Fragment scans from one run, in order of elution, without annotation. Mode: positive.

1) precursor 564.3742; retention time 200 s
Mass = 133.0887,267.1629,337.1129,89.0621,323.1534,469.3322,177.1171,181.0533,321.1404,468.2899,249.1143,338.1178,469.2983,365.1428,103.0429,253.1611,470.3257,547.3495,268.1692,135.0838,547.2961,263.0911,470.2995,301.1393,297.1716,564.3687,221.1428,220.1239
norm. int. = 999,935,662,618,400,314,309,283,247,245,225,190,166,158,135,133,130,126,120,112,98,95,93,92,83,83,81,80

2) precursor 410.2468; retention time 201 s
Mass = 253.2023,271.2130,159.1205,157.1047,145.1047,147.1204,229.1642,254.2054,211.1531,213.1689,133.1038,197.1373,183.1198,272.2179,199.1520,171.1205,143.0897,119.0872,289.2229,107.0881,173.1372,185.1363,131.0875,161.1354,95.0875,121.1045,227.1867,225.1702
norm. int. = 999,696,477,282,215,202,189,167,157,156,154,153,135,132,132,131,104,102,98,85,82,81,80,66,58,56,49,49

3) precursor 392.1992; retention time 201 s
Mass = 253.1651,159.0848,157.0688,133.0680,271.1762,254.1698,197.1017,160.0880,107.0881,145.0693,137.0628,211.1171,158.0729,183.0844,260.1560,272.1792,173.1011,167.0730,171.0846,134.0718,199.1165,121.0680,93.0733,147.0837
norm. int. = 999,990,627,517,287,200,183,122,111,84,77,76,74,71,62,62,54,51,48,45,44,42,41,40

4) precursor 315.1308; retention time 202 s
Mass = 149.0637,105.0363,150.0667
norm. int. = 999,347,102

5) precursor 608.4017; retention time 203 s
Mass = 133.0893,267.1634,89.0625,177.1162,591.3755,365.1461,221.1440,608.3989,268.1661,575.2418,134.0932,592.3776,309.1991,87.0468,131.0731,175.1004,178.1194
norm. int. = 999,736,531,426,235,128,111,93,90,89,84,71,60,58,56,55,47

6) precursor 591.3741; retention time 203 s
Mass = 133.0890,89.0624,177.1160,267.1624,275.0977,126.0258,134.0915,87.0479,337.1136,221.1444,351.1862,572.2712,365.1487,351.1477
norm. int. = 999,850,307,170,170,138,103,77,77,68,60,51,41,41

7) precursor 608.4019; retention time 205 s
Mass = 267.1635,133.0891,89.0628,177.1169,365.1485,268.1671,591.3762,337.1103
norm. int. = 999,327,186,145,133,133,67,44

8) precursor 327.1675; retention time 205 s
Mass = 137.0631,163.0799,131.0533,133.0681,325.2067,135.0850,301.1402,247.0906,283.1272,229.0801,151.0811,122.0392,164.0789,138.0656,105.0714,145.0671,203.0634,123.0822,103.0557,117.0725,149.0615,295.1398,154.9368,175.0802
norm. int. = 999,342,185,178,159,128,127,114,81,80,78,66,65,61,58,57,49,46,44,44,43,43,41,41

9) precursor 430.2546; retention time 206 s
Mass = 216.1286,159.0692,123.1200,115.0425,217.1323,430.2571,99.0471,102.0932,242.1438,84.0838
norm. int. = 999,338,203,153,110,95,61,56,51,45

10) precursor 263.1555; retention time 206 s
Mass = 125.0995,97.1044,189.1172,227.1335,107.0878,83.0887,171.1064,135.0841,81.0734,79.0571,153.0960,123.0846,245.1454,151.1172,83.0524,111.0830,93.0722,108.0916,105.0732,126.1025,91.0564,101.0970,117.0724,98.1082
norm. int. = 999,757,405,390,335,320,252,161,149,121,117,98,85,78,73,67,64,57,50,50,50,48,47,44

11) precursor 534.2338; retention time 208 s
Mass = 279.2191,253.2023,159.1205,186.0634,297.2294,157.1053,145.1048,280.2218,211.1533,133.1043,351.1728,147.1203,400.2415,254.2055,213.1703,223.1540,197.1380,171.1214,311.1909,377.1905,107.0879,126.0250,185.1383,298.2332,215.1853,516.2250,478.2773,140.0566
norm. int. = 999,987,531,485,403,393,302,225,219,219,213,205,192,186,181,173,154,153,152,152,150,147,134,133,132,128,128,122

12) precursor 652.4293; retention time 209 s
Mass = 337.1139,133.0895,89.0624,338.1168,177.1172,635.4036,652.4312
norm. int. = 999,328,183,180,145,71,49

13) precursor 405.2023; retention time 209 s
Mass = 167.0750,168.0785,133.0682,193.0909,163.0766,131.0525,161.0670,123.0469,147.1196,107.0516,157.1049
norm. int. = 999,119,78,74,71,56,54,51,51,44,44

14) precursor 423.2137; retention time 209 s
Mass = 167.0746,168.0781,193.0918,161.0641,163.0799,181.0914,219.1084,175.0808
norm. int. = 999,128,110,58,53,51,48,43

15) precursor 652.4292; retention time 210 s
Mass = 337.1142,338.1172,133.0894
norm. int. = 999,232,40

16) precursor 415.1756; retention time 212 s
Mass = 263.0869,245.0762,227.0653,264.0908,246.0788,415.1749,281.0970,209.0553,189.0482
norm. int. = 999,913,288,91,81,60,57,48,42

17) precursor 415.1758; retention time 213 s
Mass = 263.0872,245.0762,227.0653,246.0793,264.0906,159.1207,415.1773,281.0983,209.0541,189.0475,86.0626,157.1036
norm. int. = 999,841,310,101,95,86,75,65,48,47,46,43

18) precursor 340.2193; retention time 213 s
Mass = 163.0795,105.0367,181.0556,89.0621,263.0869,245.0748,338.1168,167.1114,133.0916,267.1645,73.0292,121.0674,227.0626,140.0529,153.0970,124.0872,205.1280,163.1198,338.1711,111.0791
norm. int. = 999,894,282,205,199,191,185,100,94,94,84,78,77,72,65,65,60,57,55,53

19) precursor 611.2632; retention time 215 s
Mass = 488.2611,595.2672,575.2390,588.2681,222.0654,570.2551,450.2220,576.2424,337.1140,489.2602,267.1613,577.2455,609.3391,307.1633,470.2506,274.0948,451.2194,378.1957,208.0703,295.1628,596.2710,253.2018,606.2839,248.0792,503.2180,529.2408,266.1543,295.1212
norm. int. = 999,463,436,375,327,292,257,233,222,194,174,172,160,155,153,133,127,120,116,112,110,103,96,87,87,87,84,84

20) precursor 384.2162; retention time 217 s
Mass = 384.2155,381.7092,89.0623,251.0863,249.1073,359.6941,381.2051,207.0569,382.2062,105.0743,233.0756,95.0894,381.2399,225.0649,97.0702,149.0648,240.1141,277.1044,139.0804,247.0980
norm. int. = 999,180,96,96,93,89,89,82,76,70,70,67,63,61,57,53,53,53,49,48

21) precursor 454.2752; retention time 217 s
Mass = 297.2299,315.2411,279.2195,271.2120,157.1057,253.2031,159.1210,213.1701,133.1045,145.1055,147.1201,255.2165,185.1383,211.1532,436.2665,437.2499,237.1706,171.1208,151.1159,454.2744,298.2332,272.2167,175.1178,131.0882,121.1039,119.0883,280.2231,163.1171
norm. int. = 999,585,579,532,426,417,398,348,327,305,296,241,202,199,193,179,179,177,175,168,163,162,157,153,150,125,123,121

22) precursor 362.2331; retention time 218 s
Mass = 273.1310,255.1201,163.0794,105.0375,301.1263,283.1178,227.1245,199.1288,274.1336,200.1003,213.1077,284.1207,228.0964,241.1052,271.1153,345.1881,333.1562,214.1150,302.1318,256.1230,164.0819,199.0906,315.1424,73.0320,185.1135,343.1386,133.0909,149.1054
norm. int. = 999,421,378,357,300,292,234,215,210,176,153,140,118,108,105,105,101,84,83,77,69,66,61,57,57,46,44,42

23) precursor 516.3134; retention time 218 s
Mass = 462.2805,126.0248,337.2605,159.1214,161.1364,208.0694,463.2851,355.2731,199.1534,319.2503,338.2659,145.1041,185.1378,173.1386,213.1695,147.1206,480.2925,211.1534,227.1489,135.1214,157.1052,177.1338,191.1497,133.1036,335.2462,121.1041,217.1638,209.1374
norm. int. = 999,937,730,514,502,445,415,392,289,279,258,239,218,208,205,201,186,164,160,154,153,151,139,127,126,122,115,115

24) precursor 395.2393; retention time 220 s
Mass = 89.0628,133.0900,249.0929,177.1173,393.2046,203.0871,124.0868,221.1439,393.1714,204.0508,87.0478,144.0787,160.1191,102.0721,188.1121,121.1049,123.0820,155.1094,167.0738,173.1340,204.1025,99.0479,169.1025,391.2053,130.0893,118.0644,252.0778
norm. int. = 999,891,445,326,206,197,169,135,134,130,126,125,118,112,105,97,92,88,86,80,77,75,74,69,68,67,66

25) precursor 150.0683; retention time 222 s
Mass = 105.0387,95.0527,77.0421,106.0419
norm. int. = 999,291,232,81

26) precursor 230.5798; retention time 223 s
Mass = 105.0375,215.0300,149.0647,197.0190,179.0078,160.9959,95.0526,106.0416,77.0424,163.0326,216.0334,150.0681,198.0208
norm. int. = 999,774,510,502,292,127,110,102,76,52,51,49,43

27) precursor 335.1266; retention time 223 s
Mass = 230.0781,105.0373,215.0301,285.0745,197.0188,267.0628,163.0333,179.0079,149.0648,181.0444,207.0608,225.0721,160.9967,145.0225,106.0410,249.0523,286.0779,216.0338,231.0810
norm. int. = 999,905,593,527,383,357,220,214,195,156,151,98,94,86,68,63,58,48,42

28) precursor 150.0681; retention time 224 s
Mass = 105.0388,95.0528,77.0421,106.0426
norm. int. = 999,292,219,78

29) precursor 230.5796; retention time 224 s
Mass = 105.0376,215.0299,197.0193,149.0652,179.0078,160.9971,95.0529,106.0414,77.0422,150.0684,216.0330,163.0332,198.0226
norm. int. = 999,849,589,474,326,143,123,107,101,85,78,61,48

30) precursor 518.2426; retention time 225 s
Mass = 281.2364,157.1072,282.2390,145.1063,379.2059,159.1235,133.1057,255.2195,185.1390,149.1372,147.1219,500.2299,213.1718,313.2086,199.1542,171.1227,225.1706,135.1218,173.1370,211.1556,239.1872,380.2106,402.2610,187.1542,233.0866,279.2213,121.1068,161.1379
norm. int. = 999,222,211,201,195,191,183,129,123,116,107,97,91,88,84,83,81,80,76,75,69,69,64,63,63,59,54,54

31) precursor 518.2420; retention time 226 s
Mass = 305.1466,281.2360,306.1499,145.1061,133.1046,157.1070,233.0864,379.2060,282.2381,159.1216,255.2179,311.1548,307.1594,135.1205,95.0889,175.1527,121.1057,199.1512,213.1718,197.1391,126.0268,161.1370,225.1726,173.1368,185.1392,149.0645,109.1054,500.2241
norm. int. = 999,859,280,245,242,224,210,210,204,189,178,175,169,142,140,127,125,118,112,107,96,91,91,90,90,87,85,83

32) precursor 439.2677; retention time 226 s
Mass = 233.0858,89.0629,133.0907,177.1181,231.1070,299.2112
norm. int. = 999,159,151,90,69,56

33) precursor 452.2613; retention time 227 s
Mass = 295.2149,327.1879,157.1058,159.1216,450.2577,277.2047,211.1543,313.2261,435.2350,251.1875,345.1981,209.1381,122.0310,145.1055,296.2179,253.2025,183.1230,293.1995,253.1670,173.1376,155.0910,171.1224,169.1065,225.1711,328.1919,215.1853,237.1709,450.7604
norm. int. = 999,486,443,441,324,285,281,273,260,254,236,225,219,213,210,172,161,150,148,140,139,134,133,132,128,128,124,119

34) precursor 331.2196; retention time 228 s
Mass = 149.0644,331.2200,105.0372,329.2024,150.0672
norm. int. = 999,751,260,129,71

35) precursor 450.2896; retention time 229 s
Mass = 133.0904,89.0634,295.2153,327.1860,159.1210,157.1071,145.1055,211.1536,277.2028,435.2338,251.1875,253.2036,209.1385,155.0903,177.1172,73.0335,345.1992,355.2735,183.1221,102.0704,122.0299,293.1990,124.0841,149.1018,117.0721,213.1675,147.1209,119.0885
norm. int. = 999,983,716,487,470,420,381,371,371,320,319,270,251,240,236,231,211,208,201,200,198,196,179,174,164,159,155,151

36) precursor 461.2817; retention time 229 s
Mass = 133.0906,89.0627,177.1173,233.0847,144.0826,251.1696,102.0714,124.0855,159.1227,80.0582,131.0843,221.1427,145.1061,73.0314,126.0262,251.1278,123.1218,155.1043,161.1377,185.1409,87.0470,117.0953,178.1178,199.0991,107.0859,234.0906,105.0730,319.2512
norm. int. = 999,798,458,298,227,188,176,150,130,130,93,86,77,74,72,71,68,67,67,66,64,63,63,61,56,55,53,53

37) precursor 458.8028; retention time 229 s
Mass = 133.0900,89.0629,233.0857,177.1181,102.0714,247.0653,87.0458,124.0880,251.1720,457.2641,199.1542,251.1333,134.0944,107.0888,90.0659,175.1022,111.0778,221.1475,391.2068,107.0746,157.1089,137.0999,211.1541,80.0552,109.1047,151.1164,234.0906,419.2362
norm. int. = 999,825,644,402,198,194,137,114,95,91,89,87,86,79,77,73,71,71,69,68,62,62,60,59,57,57,54,54

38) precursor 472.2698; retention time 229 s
Mass = 472.2728,355.2739,469.2651,469.7647,233.0855,133.0909,356.2759,409.2965,213.1699,373.2849,371.2721,353.2573,89.0632,470.3152,470.2670,177.1177,159.1208,145.1058,144.0811,265.1473,173.1369,247.1767,410.3011,147.1211,335.2455,261.1170,121.1053,131.0882
norm. int. = 999,583,343,203,170,157,154,148,115,114,112,108,104,97,95,86,85,78,77,77,75,71,71,63,57,57,56,53

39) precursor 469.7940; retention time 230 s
Mass = 355.2745,353.2582,356.2763,133.0908,371.2709,89.0634,145.1053,147.1210,467.2732,409.3004,213.1686,373.2846,159.1211,337.2666,131.0892,354.2628,335.2449,161.1387,105.0744,211.1542,177.1184,185.1396,173.1362,197.1421,107.0893,229.1645,319.2528,119.0891
norm. int. = 999,375,268,244,241,202,186,168,164,163,160,150,145,143,142,134,124,122,115,112,111,111,108,105,104,99,96,94

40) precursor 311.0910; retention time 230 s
Mass = 156.0818,156.0164,108.0476,311.0906,92.0528,245.1109,149.0652,154.0651,218.0305,157.0847,155.0735,230.0870,173.0638,105.0372,141.0570
norm. int. = 999,444,334,252,162,135,128,91,85,76,74,60,60,58,44

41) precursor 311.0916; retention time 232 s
Mass = 156.0823,156.0169,108.0482,92.0530,311.0916,245.1117,154.0667,155.0739,218.0303,173.0640,157.0851,230.0876
norm. int. = 999,398,364,218,177,112,107,77,74,73,64,42

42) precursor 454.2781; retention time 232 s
Mass = 279.2204,297.2321,253.2035,186.0651,159.1227,157.1064,271.2150,211.1553,145.1064,133.1053,171.1225,147.1222,298.2346,418.2551,213.1708,280.2227,311.1936,140.0576,185.1389,329.2054,183.1233,175.1183,436.2670,223.1549,197.1394,254.2079,209.1404,155.0910
norm. int. = 999,885,826,765,539,475,422,420,299,242,239,230,225,219,192,190,184,183,173,173,166,164,160,159,156,148,144,138

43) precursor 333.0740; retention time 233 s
Mass = 149.0649,105.0370,150.0679
norm. int. = 999,230,88

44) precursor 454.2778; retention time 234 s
Mass = 279.2197,297.2319,186.0646,253.2039,159.1218,157.1072,211.1552,271.2139,145.1063,171.1228,175.1177,147.1212,140.0569,133.1048,280.2247,197.1401,311.1933,183.1237,254.2067,185.1379,213.1702,436.2671,298.2339,163.1171,418.2557,223.1548,199.1538,209.1379
norm. int. = 999,819,764,736,557,504,498,370,297,276,250,248,244,243,220,215,213,210,209,194,193,190,188,179,175,168,163,157

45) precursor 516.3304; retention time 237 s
Mass = 305.1461,462.2821,133.0903,89.0625,126.0259,337.2624,193.1641,135.1217,211.1748,177.1176,463.2885,102.0721,208.0699,80.0584,319.2518,338.2673,124.0850,159.1221,213.1699,109.1057,306.1483,227.1493,175.1530,355.2751,147.1210,127.0428,161.1371,121.1053
norm. int. = 999,949,914,854,798,565,459,418,402,337,335,292,283,269,265,262,252,252,242,237,236,234,215,208,201,199,189,185

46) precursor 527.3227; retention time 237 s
Mass = 133.0903,89.0628,177.1177,144.0821,221.1452,313.2274,295.2154,124.0840,331.2346,159.1216,253.2033,126.0256,166.0963,87.0478,525.2839,102.0710,411.3050,287.2102,381.2923,143.0909,134.0939,147.1225,157.1081,435.2304,149.1012,452.2627,199.1525,90.0663
norm. int. = 999,814,649,176,173,159,158,158,146,135,130,127,120,118,117,116,101,99,95,94,94,92,80,80,79,79,78,78

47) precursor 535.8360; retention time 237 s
Mass = 133.0898,89.0634,177.1176,148.0091,144.0825,438.2874,436.2394,437.2423,453.2670,166.0958,462.2781,313.2272,221.1456,296.2219,332.2421,295.2152,331.2403,147.1239,314.2314,456.3046,134.0963,484.2669,325.1381,337.2651,126.0267,124.0845,122.0313,435.2352
norm. int. = 999,992,835,563,466,426,361,307,291,253,232,215,211,204,202,193,184,176,170,161,160,159,146,142,138,130,122,118

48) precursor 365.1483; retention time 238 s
Mass = 365.1513,207.0594,105.0356,347.1890,317.1035,349.2031,251.0855,153.0987,105.0744,278.1112,240.1211,363.1900,147.0860,262.1348,277.1002,155.0935,196.0923,243.1097,218.1079,135.0841
norm. int. = 999,261,218,194,164,161,147,146,143,142,139,139,135,133,123,119,117,110,108,100

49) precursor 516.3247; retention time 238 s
Mass = 462.2816,337.2641,126.0263,305.1463,199.1553,133.0909,463.2838,89.0633,161.1381,159.1223,208.0693,319.2528,227.1492,338.2686,299.2466,147.1231,213.1701,480.2903,415.3361,253.2017,173.1373,185.1373,355.2747,145.1070,464.2892,209.1376,131.0893,119.0888
norm. int. = 999,731,710,403,276,245,240,236,230,215,205,203,193,191,184,167,167,158,139,133,132,132,131,122,122,119,118,112

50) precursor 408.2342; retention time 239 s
Mass = 269.1979,241.2030,159.1221,251.1876,145.1057,131.0895,185.1374,287.2105,173.1376,270.2006,105.0730,157.1063,147.1214,133.1061,107.0893,242.2068,95.0894,195.1223,175.1188,173.1017,225.1694,199.1516,109.1044,252.1909,391.2089,119.0881,171.1224,155.0890
norm. int. = 999,770,698,445,339,335,274,268,262,238,212,197,165,164,158,158,150,143,140,130,124,123,120,116,113,109,107,107

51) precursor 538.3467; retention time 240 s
Mass = 133.0911,89.0618,102.0708,148.0079,159.1183,177.1163,124.0848,484.2661,337.1143,80.0582,502.2769,325.1361,142.0917,271.2154,535.3136,253.2011,438.2885,87.0474,157.1058,536.2963,145.1049,413.2841,520.2884,506.2783,147.1213,524.2833,143.0874,265.1090
norm. int. = 999,800,363,334,313,296,269,206,194,174,170,169,167,163,141,135,131,129,123,120,111,107,94,90,87,82,79,79

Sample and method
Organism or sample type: Homo sapiens
Mass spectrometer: maXis
Preparation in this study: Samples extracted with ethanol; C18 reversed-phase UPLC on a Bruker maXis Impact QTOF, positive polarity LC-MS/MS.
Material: feces
Method: C18 RP-UPLC maXis Impact positive mode
Clinical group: healthy late preterm infant
MassIVE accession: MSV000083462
